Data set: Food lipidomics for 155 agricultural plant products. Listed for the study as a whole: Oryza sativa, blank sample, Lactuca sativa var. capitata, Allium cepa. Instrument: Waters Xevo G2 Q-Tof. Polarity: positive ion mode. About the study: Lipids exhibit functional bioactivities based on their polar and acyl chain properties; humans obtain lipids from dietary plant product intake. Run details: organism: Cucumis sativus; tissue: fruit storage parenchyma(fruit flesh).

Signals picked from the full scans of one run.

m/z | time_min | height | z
758.559 | 8.94 | 4.5e2 | -
1399.223 | 8.94 | 4.1e2 | -
137.133 | 8.94 | 3.9e2 | -
688.497 | 8.96 | 1.0e3 | 1
690.508 | 8.96 | 9.3e2 | -
723.603 | 8.96 | 7.1e2 | -
1373.195 | 8.96 | 5.6e2 | -
1351.213 | 8.96 | 5.0e2 | -
713.573 | 8.96 | 4.2e2 | -
918.846 | 8.98 | 1.1e3 | 1
721.671 | 8.98 | 8.1e2 | -
299.273 | 8.98 | 6.7e2 | -
781.503 | 8.98 | 6.5e2 | -
783.496 | 8.98 | 5.2e2 | -
715.506 | 8.98 | 4.1e2 | -
881.756 | 8.98 | 4.0e2 | 1
1367.263 | 9.00 | 1.3e3 | -
149.025 | 9.00 | 1.0e3 | -
839.787 | 9.00 | 8.0e2 | 1
761.681 | 9.00 | 6.3e2 | -
281.250 | 9.00 | 4.0e2 | -
918.877 | 9.00 | 3.8e2 | -
199.171 | 9.00 | 3.4e2 | -
953.824 | 9.02 | 1.0e3 | -
157.130 | 9.02 | 4.9e2 | -
839.804 | 9.03 | 1.0e3 | -
917.806 | 9.04 | 4.0e2 | -
190.954 | 9.04 | 8.7e2 | -
954.842 | 9.04 | 6.7e2 | -
450.348 | 9.04 | 5.0e2 | -
279.161 | 9.05 | 6.3e2 | -
301.218 | 9.05 | 6.4e2 | -
427.384 | 9.05 | 4.4e2 | -
864.793 | 9.06 | 1.0e3 | -
733.646 | 9.06 | 7.8e2 | -
850.764 | 9.06 | 4.2e2 | -
994.880 | 9.06 | 3.6e2 | -
397.387 | 9.06 | 8.7e2 | -
207.155 | 9.06 | 4.6e2 | -
151.122 | 9.07 | 7.1e2 | -
545.513 | 9.07 | 5.7e2 | -
761.705 | 9.07 | 4.4e2 | -
712.497 | 9.08 | 7.8e2 | -
690.629 | 9.08 | 3.4e2 | -
392.283 | 9.08 | 4.7e2 | -
156.139 | 9.08 | 3.5e2 | -
301.215 | 9.08 | 3.3e2 | -
758.560 | 9.08 | 3.7e2 | -
824.779 | 9.08 | 3.2e2 | -
707.646 | 9.09 | 1.2e3 | -
111.094 | 9.09 | 7.2e2 | -
676.602 | 9.09 | 5.0e2 | -
871.590 | 9.09 | 3.7e2 | -
707.656 | 9.09 | 1.2e3 | -
864.811 | 9.09 | 8.4e2 | 1
199.170 | 9.09 | 4.2e2 | -
167.036 | 9.10 | 5.0e2 | -
207.160 | 9.10 | 4.4e2 | -
848.747 | 9.10 | 4.3e2 | -
747.669 | 9.10 | 6.1e2 | -
708.654 | 9.11 | 4.9e2 | -
114.092 | 9.11 | 5.1e2 | -
872.575 | 9.11 | 4.9e2 | -
944.843 | 9.11 | 4.0e2 | -
713.489 | 9.11 | 3.5e2 | -
190.959 | 9.12 | 1.0e3 | -
864.801 | 9.12 | 9.6e2 | -
183.149 | 9.12 | 7.8e2 | -
890.807 | 9.12 | 4.0e2 | -
904.827 | 9.12 | 3.6e2 | -
780.546 | 9.12 | 3.4e2 | -
129.104 | 9.12 | 5.1e2 | -
338.341 | 9.12 | 4.0e2 | -
905.828 | 9.12 | 4.0e2 | -
714.511 | 9.12 | 5.6e2 | 1
301.222 | 9.12 | 5.1e2 | -
877.813 | 9.12 | 4.7e2 | -
142.123 | 9.12 | 4.6e2 | -
890.838 | 9.12 | 3.4e2 | -
155.121 | 9.12 | 3.4e2 | -
691.514 | 9.13 | 4.6e2 | -
165.141 | 9.13 | 4.1e2 | -
158.155 | 9.13 | 3.7e2 | -
707.653 | 9.13 | 1.2e3 | -
748.686 | 9.13 | 9.0e2 | 1
944.865 | 9.13 | 4.8e2 | -
410.388 | 9.14 | 9.6e2 | -
943.837 | 9.14 | 3.4e2 | -
850.792 | 9.14 | 5.5e2 | -
711.610 | 9.14 | 5.4e2 | -
865.807 | 9.14 | 4.0e2 | -
864.788 | 9.15 | 4.7e2 | -
689.620 | 9.15 | 4.3e2 | -
279.155 | 9.15 | 4.0e2 | -
945.862 | 9.15 | 4.4e2 | -
713.503 | 9.15 | 3.5e2 | -
928.833 | 9.15 | 8.0e2 | -
680.635 | 9.15 | 7.6e2 | 1
749.688 | 9.15 | 7.2e2 | -
690.528 | 9.15 | 3.3e2 | -
688.488 | 9.16 | 9.6e2 | -
871.577 | 9.16 | 7.1e2 | -
719.662 | 9.16 | 3.9e2 | -
720.648 | 9.16 | 3.4e2 | -
690.517 | 9.17 | 7.9e2 | -
733.664 | 9.17 | 5.6e2 | -
142.124 | 9.17 | 4.8e2 | -
890.841 | 9.17 | 4.7e2 | -
758.560 | 9.17 | 4.3e2 | -
722.688 | 9.17 | 3.8e2 | -
715.498 | 9.17 | 3.5e2 | -
902.829 | 9.17 | 1.3e3 | 1
929.839 | 9.17 | 6.3e2 | -
979.894 | 9.17 | 4.4e2 | -
693.448 | 9.17 | 4.4e2 | -
450.345 | 9.17 | 3.4e2 | -
149.933 | 9.18 | 9.6e2 | -
396.368 | 9.18 | 6.5e2 | -
199.169 | 9.18 | 4.7e2 | -
423.390 | 9.18 | 4.5e2 | -
712.488 | 9.18 | 9.8e2 | 1
188.958 | 9.19 | 1.0e3 | -
1368.241 | 9.19 | 9.9e2 | -
783.497 | 9.19 | 4.1e2 | -
1373.197 | 9.19 | 3.9e2 | -
1019.883 | 9.19 | 3.6e2 | -
392.293 | 9.19 | 5.5e2 | -
156.140 | 9.19 | 3.4e2 | -
695.460 | 9.19 | 7.7e2 | -
714.509 | 9.19 | 6.6e2 | -
207.169 | 9.19 | 5.1e2 | -
890.808 | 9.19 | 3.8e2 | 1
219.176 | 9.19 | 3.5e2 | -
850.780 | 9.20 | 3.4e2 | -
151.125 | 9.20 | 6.5e2 | -
852.785 | 9.20 | 6.1e2 | -
1021.815 | 9.20 | 4.7e2 | -
695.643 | 9.20 | 4.7e2 | -
255.211 | 9.20 | 4.2e2 | -
697.588 | 9.21 | 5.9e2 | -
1019.901 | 9.21 | 4.8e2 | -
689.503 | 9.21 | 4.2e2 | -
281.243 | 9.21 | 3.9e2 | -
691.498 | 9.21 | 3.3e2 | -
783.521 | 9.21 | 3.3e2 | -
1367.229 | 9.21 | 1.2e3 | -
1369.250 | 9.21 | 8.1e2 | 1
714.488 | 9.21 | 4.6e2 | -
281.248 | 9.21 | 4.3e2 | -
392.287 | 9.22 | 5.8e2 | -
781.508 | 9.22 | 4.3e2 | -
188.964 | 9.22 | 6.0e2 | -
207.157 | 9.22 | 5.2e2 | -
698.596 | 9.22 | 4.9e2 | -
423.406 | 9.22 | 4.3e2 | -
733.661 | 9.23 | 1.1e3 | -
301.216 | 9.23 | 5.5e2 | -
758.572 | 9.23 | 3.7e2 | -
171.150 | 9.24 | 5.0e2 | -
1292.400 | 9.24 | 4.4e2 | -
680.622 | 9.24 | 4.1e2 | -
139.120 | 9.24 | 3.7e2 | -
409.377 | 9.24 | 1.0e3 | -
707.638 | 9.24 | 9.3e2 | -
740.712 | 9.24 | 3.7e2 | -
784.518 | 9.24 | 3.6e2 | -
967.857 | 9.24 | 3.5e2 | -
676.603 | 9.25 | 8.4e2 | -
1020.908 | 9.25 | 4.9e2 | -
158.154 | 9.25 | 4.7e2 | -
693.452 | 9.25 | 3.8e2 | -
137.107 | 9.25 | 4.2e2 | -
151.119 | 9.25 | 4.1e2 | -
1293.394 | 9.25 | 3.8e2 | -
872.564 | 9.25 | 3.8e2 | -
697.473 | 9.25 | 3.6e2 | -
716.512 | 9.25 | 3.4e2 | -
188.956 | 9.25 | 1.0e3 | -
748.678 | 9.25 | 7.0e2 | -
171.146 | 9.25 | 5.8e2 | -
967.836 | 9.25 | 3.7e2 | -
155.114 | 9.26 | 6.7e2 | 1
450.351 | 9.26 | 5.0e2 | -
371.319 | 9.26 | 4.1e2 | -
691.485 | 9.26 | 3.3e2 | -
734.689 | 9.26 | 1.2e3 | -
712.487 | 9.26 | 7.8e2 | -
714.504 | 9.26 | 5.0e2 | -
902.813 | 9.26 | 4.3e2 | -
966.823 | 9.27 | 3.5e2 | -
183.149 | 9.27 | 9.4e2 | -
190.958 | 9.27 | 9.4e2 | -
217.107 | 9.27 | 3.8e2 | -
149.931 | 9.28 | 9.2e2 | -
758.562 | 9.28 | 4.8e2 | -
871.552 | 9.28 | 4.2e2 | -
167.035 | 9.28 | 3.9e2 | -
732.647 | 9.28 | 3.9e2 | -
188.958 | 9.29 | 1.2e3 | -
427.378 | 9.29 | 5.4e2 | -
